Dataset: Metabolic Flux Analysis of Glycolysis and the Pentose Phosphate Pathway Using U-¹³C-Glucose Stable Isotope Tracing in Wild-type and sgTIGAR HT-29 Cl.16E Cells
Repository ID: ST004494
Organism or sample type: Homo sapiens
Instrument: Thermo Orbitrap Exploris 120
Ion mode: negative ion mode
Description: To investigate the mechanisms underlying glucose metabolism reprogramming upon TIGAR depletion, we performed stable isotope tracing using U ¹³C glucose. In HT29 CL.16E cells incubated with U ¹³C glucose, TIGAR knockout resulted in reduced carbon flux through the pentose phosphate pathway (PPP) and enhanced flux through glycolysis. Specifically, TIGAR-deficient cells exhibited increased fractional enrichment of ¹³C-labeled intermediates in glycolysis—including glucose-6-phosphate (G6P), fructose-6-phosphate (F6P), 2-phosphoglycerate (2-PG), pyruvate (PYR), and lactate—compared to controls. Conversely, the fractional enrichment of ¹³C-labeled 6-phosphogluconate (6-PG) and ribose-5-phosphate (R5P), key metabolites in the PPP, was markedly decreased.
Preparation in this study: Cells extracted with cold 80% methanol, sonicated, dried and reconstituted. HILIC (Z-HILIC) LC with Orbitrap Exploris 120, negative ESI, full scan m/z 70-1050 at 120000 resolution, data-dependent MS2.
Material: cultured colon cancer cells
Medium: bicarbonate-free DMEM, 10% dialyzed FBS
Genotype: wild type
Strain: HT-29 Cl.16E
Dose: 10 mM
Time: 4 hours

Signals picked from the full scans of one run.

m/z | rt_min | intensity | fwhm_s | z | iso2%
209.155 | 4.15 | 4.9e5 | 5 | - | -
230.078 | 4.15 | 2.9e5 | 2 | - | -
121.030 | 4.15 | 2.1e5 | 4 | - | -
442.133 | 4.15 | 7.5e5 | 2 | 1 | -
272.007 | 4.15 | 5.7e5 | 4 | 1 | -
418.001 | 4.15 | 4.7e5 | 4 | - | -
424.055 | 4.15 | 3.7e5 | 2 | - | -
587.026 | 4.15 | 3.2e5 | 2 | - | -
440.029 | 4.15 | 3.2e5 | 4 | - | -
446.084 | 4.15 | 2.8e5 | 2 | - | -
564.997 | 4.15 | 2.7e5 | 4 | - | -
603.000 | 4.15 | 2.2e5 | 2 | - | -
165.019 | 4.15 | 2.0e5 | 3 | - | -
130.062 | 4.16 | 1.8e6 | 4 | 1 | -
447.150 | 4.16 | 9.2e5 | 2 | - | -
364.092 | 4.16 | 7.1e5 | 2 | 1 | -
282.027 | 4.16 | 4.3e5 | 2 | - | -
299.088 | 4.16 | 2.9e5 | 2 | - | -
224.959 | 4.16 | 2.5e5 | 2 | - | -
181.966 | 4.16 | 2.4e5 | 2 | - | -
593.081 | 4.16 | 2.3e5 | 2 | - | -
609.055 | 4.16 | 2.0e5 | 2 | - | -
119.976 | 4.16 | 1.9e5 | 4 | - | -
283.114 | 4.16 | 1.8e6 | 2 | 1 | -
116.929 | 4.16 | 5.8e5 | 10 | - | -
442.168 | 4.16 | 4.0e5 | 1 | - | -
244.102 | 4.16 | 3.4e5 | 3 | - | -
165.040 | 4.16 | 2.2e5 | 2 | - | -
453.205 | 4.16 | 2.0e5 | 1 | - | -
241.092 | 4.16 | 1.9e5 | 2 | - | -
374.094 | 4.17 | 8.2e5 | 1 | 1 | -
347.075 | 4.17 | 7.2e5 | 1 | - | -
215.040 | 4.17 | 5.1e5 | 2 | - | -
179.056 | 4.17 | 3.4e5 | 6 | - | -
220.008 | 4.17 | 3.3e5 | 1 | - | -
299.065 | 4.17 | 2.7e5 | 1 | - | -
380.114 | 4.17 | 2.5e5 | 1 | - | -
302.073 | 4.17 | 2.2e5 | 1 | - | -
160.936 | 4.17 | 1.9e5 | 3 | - | -
349.072 | 4.17 | 1.8e5 | 2 | - | -
358.112 | 4.17 | 1.8e5 | 1 | - | -
239.077 | 4.17 | 1.7e6 | 1 | - | -
89.024 | 4.17 | 1.5e6 | 3 | - | -
276.070 | 4.17 | 1.4e6 | 1 | - | -
72.009 | 4.17 | 1.4e6 | 2 | - | -
149.046 | 4.17 | 1.3e6 | 1 | - | -
159.002 | 4.17 | 9.2e5 | 1 | - | -
311.098 | 4.17 | 9.1e5 | 1 | - | -
280.084 | 4.17 | 8.0e5 | 1 | - | -
161.046 | 4.17 | 7.2e5 | 1 | - | -
146.966 | 4.17 | 5.8e5 | 1 | - | -
281.022 | 4.17 | 5.0e5 | 1 | - | -
167.066 | 4.17 | 4.3e5 | 1 | - | -
158.043 | 4.17 | 3.8e5 | 1 | - | -
101.024 | 4.17 | 3.5e5 | 2 | - | -
119.035 | 4.17 | 3.3e5 | 1 | - | -
322.135 | 4.17 | 2.8e5 | 1 | - | -
113.024 | 4.17 | 2.7e5 | 1 | - | -
224.021 | 4.17 | 2.2e5 | 1 | - | -
131.035 | 4.17 | 1.9e5 | 1 | - | -
215.065 | 4.18 | 1.2e6 | 1 | - | -
176.009 | 4.18 | 7.7e5 | 1 | - | -
260.088 | 4.18 | 6.0e5 | 1 | - | -
221.031 | 4.18 | 3.3e5 | 1 | - | -
205.090 | 4.18 | 3.2e5 | 1 | - | -
238.047 | 4.18 | 2.4e5 | 2 | - | -
85.029 | 4.18 | 2.3e5 | 1 | - | -
435.108 | 4.18 | 2.1e5 | 1 | - | -
212.065 | 4.18 | 1.2e6 | 2 | - | -
708.046 | 4.18 | 7.6e5 | 1 | - | -
206.010 | 4.18 | 7.6e5 | 2 | - | -
255.057 | 4.18 | 7.5e5 | 1 | - | -
478.100 | 4.18 | 6.4e5 | 1 | - | -
544.040 | 4.18 | 5.7e5 | 1 | - | -
85.004 | 4.18 | 5.1e5 | 4 | - | -
419.063 | 4.19 | 1.8e6 | 1 | - | -
669.107 | 4.19 | 1.8e6 | 1 | - | -
337.060 | 4.19 | 1.6e6 | 2 | - | -
583.069 | 4.19 | 1.6e6 | 1 | - | -
751.109 | 4.19 | 1.6e6 | 1 | - | -
501.066 | 4.19 | 1.5e6 | 1 | - | -
423.097 | 4.19 | 1.5e6 | 1 | - | -
665.072 | 4.19 | 1.4e6 | 1 | - | -
833.113 | 4.19 | 1.2e6 | 1 | - | -
829.078 | 4.19 | 7.4e5 | 1 | - | -
403.000 | 4.19 | 7.0e5 | 2 | - | -
458.074 | 4.19 | 6.2e5 | 1 | - | -
540.078 | 4.19 | 5.9e5 | 1 | - | -
320.997 | 4.19 | 4.7e5 | 1 | - | -
1020.084 | 4.19 | 1.2e6 | 2 | - | -
650.013 | 4.19 | 5.5e5 | 1 | - | -
932.528 | 4.20 | 1.2e6 | 1 | - | -
118.970 | 4.20 | 9.5e5 | 3 | - | -
610.988 | 4.20 | 6.9e5 | 2 | - | -
76.256 | 4.20 | 5.7e5 | 1 | - | -
203.074 | 4.20 | 1.3e6 | 4 | - | -
800.050 | 4.20 | 1.3e6 | 7 | - | -
990.565 | 4.20 | 1.1e6 | 1 | - | -
921.050 | 4.20 | 9.9e5 | 2 | - | -
977.021 | 4.20 | 7.3e5 | 1 | - | -
